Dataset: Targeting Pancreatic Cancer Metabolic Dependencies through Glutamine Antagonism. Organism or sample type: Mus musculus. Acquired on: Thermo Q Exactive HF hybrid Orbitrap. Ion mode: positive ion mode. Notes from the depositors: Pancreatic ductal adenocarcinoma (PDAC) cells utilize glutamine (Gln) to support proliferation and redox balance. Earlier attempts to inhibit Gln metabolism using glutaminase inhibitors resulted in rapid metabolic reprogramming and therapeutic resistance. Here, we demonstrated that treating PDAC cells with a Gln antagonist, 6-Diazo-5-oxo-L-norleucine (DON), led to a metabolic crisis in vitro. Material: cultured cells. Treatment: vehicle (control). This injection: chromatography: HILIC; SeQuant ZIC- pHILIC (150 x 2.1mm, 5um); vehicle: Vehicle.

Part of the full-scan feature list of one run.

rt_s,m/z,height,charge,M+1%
89,105.954,4.7e4,-,-
92,78.086,3.3e4,-,-
96,121.992,4.3e4,-,-
97,78.063,3.2e4,-,-
101,335.129,4.1e4,-,-
101,169.072,3.5e4,-,-
105,78.085,3.2e4,-,-
106,173.165,4.5e4,-,-
108,121.989,3.8e4,-,-
110,122.013,3.3e4,-,-
113,166.975,5.3e4,-,-
113,212.152,4.7e4,-,-
113,467.145,3.2e4,-,-
113,78.086,3.0e4,-,-
114,231.134,4.8e4,-,-
114,461.137,4.3e4,-,-
114,122.014,3.3e4,-,-
116,121.993,4.2e4,-,-
120,91.030,5.6e4,-,-
122,447.159,4.0e4,-,-
124,206.025,1.7e5,1,5
125,236.072,1.7e5,-,-
125,446.167,6.9e4,-,-
125,251.054,4.8e4,-,-
125,339.620,3.1e4,-,-
126,157.170,3.7e4,-,-
128,423.181,1.9e5,1,13
128,515.411,3.2e4,-,-
129,212.150,9.3e4,-,-
129,531.406,3.9e4,-,-
129,204.087,3.3e4,-,-
130,212.039,7.9e4,-,-
130,422.184,3.7e4,-,-
130,243.149,3.2e4,-,-
131,605.550,1.9e5,-,-
131,367.320,9.0e4,-,-
131,365.304,8.0e4,-,-
131,775.546,7.8e4,-,-
131,766.557,7.5e4,-,-
131,487.969,6.8e4,-,-
131,816.573,6.7e4,-,-
131,532.438,6.2e4,-,-
131,361.273,4.6e4,-,-
133,313.273,2.2e5,-,-
133,906.604,2.2e5,1,60
133,385.273,2.1e5,1,23
133,78.063,1.7e5,-,-
133,631.565,1.5e5,1,48
133,520.508,1.5e5,1,36
133,863.562,1.4e5,1,53
133,313.175,1.0e5,-,-
133,700.570,1.0e5,-,-
133,655.564,8.3e4,-,-
133,885.547,7.1e4,-,-
133,651.532,6.5e4,-,-
133,854.573,5.5e4,-,-
135,78.061,2.3e5,-,-
135,842.661,2.3e5,-,-
135,122.011,2.0e5,-,-
135,337.273,1.9e5,1,21
135,121.965,1.7e5,-,-
135,536.502,1.7e5,-,-
135,365.206,1.5e5,-,-
135,902.573,1.5e5,1,48
135,78.083,1.4e5,-,-
135,878.574,1.3e5,-,-
135,887.562,1.3e5,1,44
135,785.649,1.2e5,-,-
135,838.556,1.1e5,1,53
135,812.542,1.0e5,1,59
135,648.627,9.4e4,-,-
135,653.549,9.2e4,1,62
135,721.556,8.5e4,-,-
135,549.487,8.2e4,-,-
135,122.033,8.2e4,-,-
135,814.559,8.2e4,-,-
135,589.554,8.1e4,-,-
135,852.557,6.3e4,-,-
135,387.288,5.3e4,-,-
135,840.573,5.1e4,-,-
135,835.531,5.0e4,1,84
135,930.603,5.0e4,-,-
135,876.558,4.8e4,-,-
135,861.546,4.4e4,-,-
137,538.518,2.2e5,1,44
137,838.630,1.8e5,1,63
137,820.619,1.2e5,-,-
137,599.502,1.1e5,-,-
137,753.561,1.1e5,-,-
137,828.682,9.2e4,-,-
137,611.540,9.1e4,-,-
137,78.077,8.7e4,-,-
137,824.650,8.4e4,1,60
137,706.572,8.2e4,-,-
137,796.582,7.6e4,-,-
137,889.577,7.4e4,1,88
137,78.072,7.3e4,-,-
137,122.009,6.7e4,-,-
137,731.604,5.6e4,-,-
137,121.999,5.2e4,-,-
137,760.962,5.0e4,-,-
137,611.560,4.0e4,-,-
138,487.296,2.2e5,1,33
138,705.588,1.8e5,1,44
138,794.626,1.8e5,1,56
138,654.330,1.7e5,-,-
138,766.572,1.7e5,-,-
138,833.586,1.7e5,-,-
138,748.578,1.5e5,-,-
138,807.570,1.4e5,-,-
138,704.210,1.4e5,-,-
138,818.603,1.3e5,1,40
138,770.567,1.1e5,-,-
138,71.086,1.0e5,-,-
138,518.492,1.0e5,-,-
138,367.335,1.0e5,-,-
138,692.521,8.6e4,-,-
138,774.562,8.5e4,-,-
138,121.945,8.5e4,-,-
138,869.370,7.8e4,-,-
138,885.366,7.4e4,-,-
138,844.676,7.0e4,-,-
138,613.555,6.9e4,-,-
138,122.003,6.8e4,-,-
138,78.071,6.8e4,-,-
138,78.058,6.7e4,-,-
138,78.058,6.5e4,-,-
138,121.982,5.6e4,-,-
138,782.603,5.2e4,-,-
138,121.959,5.1e4,-,-
140,223.063,2.2e5,-,-
140,719.541,2.1e5,1,68
140,344.075,2.0e5,-,-
140,730.572,2.0e5,-,-
140,776.578,1.8e5,1,43
140,703.212,1.8e5,-,-
140,776.230,1.8e5,1,70
140,799.638,1.7e5,-,-
140,445.119,1.2e5,-,-
140,554.175,1.2e5,-,-
140,637.304,1.1e5,-,-
140,447.346,1.1e5,-,-
140,78.081,1.0e5,-,-
140,429.371,1.0e5,-,-
140,742.536,9.9e4,-,-
140,841.649,9.6e4,-,-
140,78.080,9.4e4,-,-
140,902.392,8.3e4,1,74
140,122.033,7.2e4,-,-
140,122.005,6.9e4,-,-
140,741.525,5.3e4,-,-
142,78.084,2.3e5,-,-
142,167.034,2.2e5,-,-
142,702.561,2.0e5,-,-
142,355.069,1.6e5,-,-
142,467.118,1.5e5,-,-
142,792.609,1.4e5,-,-
142,353.304,1.3e5,-,-
142,381.299,1.2e5,-,-
142,321.314,1.2e5,-,-
142,748.526,1.1e5,1,49
142,113.133,1.0e5,-,-
142,850.248,1.0e5,1,64
142,714.541,9.9e4,-,-
142,78.095,9.8e4,-,-
142,419.314,9.0e4,-,-
142,346.071,8.5e4,-,-
142,821.623,8.5e4,-,-
142,748.547,8.4e4,-,-
142,463.378,7.3e4,-,-
142,353.324,6.6e4,-,-
142,727.545,6.5e4,-,-
142,755.576,6.0e4,-,-
142,537.506,5.9e4,-,-
142,774.540,5.7e4,-,-
142,799.603,5.7e4,-,-
142,93.822,5.6e4,-,-
145,792.588,2.2e5,1,75
145,754.537,2.1e5,1,50
145,310.041,1.9e5,-,-
145,420.331,1.8e5,1,32
145,334.310,1.4e5,-,-
145,804.609,1.3e5,1,69
145,432.367,1.3e5,-,-
145,704.556,1.2e5,1,45
145,297.082,1.1e5,-,-
145,366.372,1.1e5,-,-
145,469.114,1.1e5,-,-
145,740.557,9.6e4,-,-
145,689.557,9.2e4,-,-
145,690.505,8.9e4,-,-
145,688.526,8.7e4,-,-
145,802.593,7.9e4,-,-
145,771.571,6.9e4,-,-
145,403.232,6.0e4,-,-
147,708.543,2.1e5,-,-
147,405.357,2.0e5,-,-
147,78.075,2.0e5,-,-
147,716.522,1.9e5,1,52
147,675.542,1.5e5,1,51
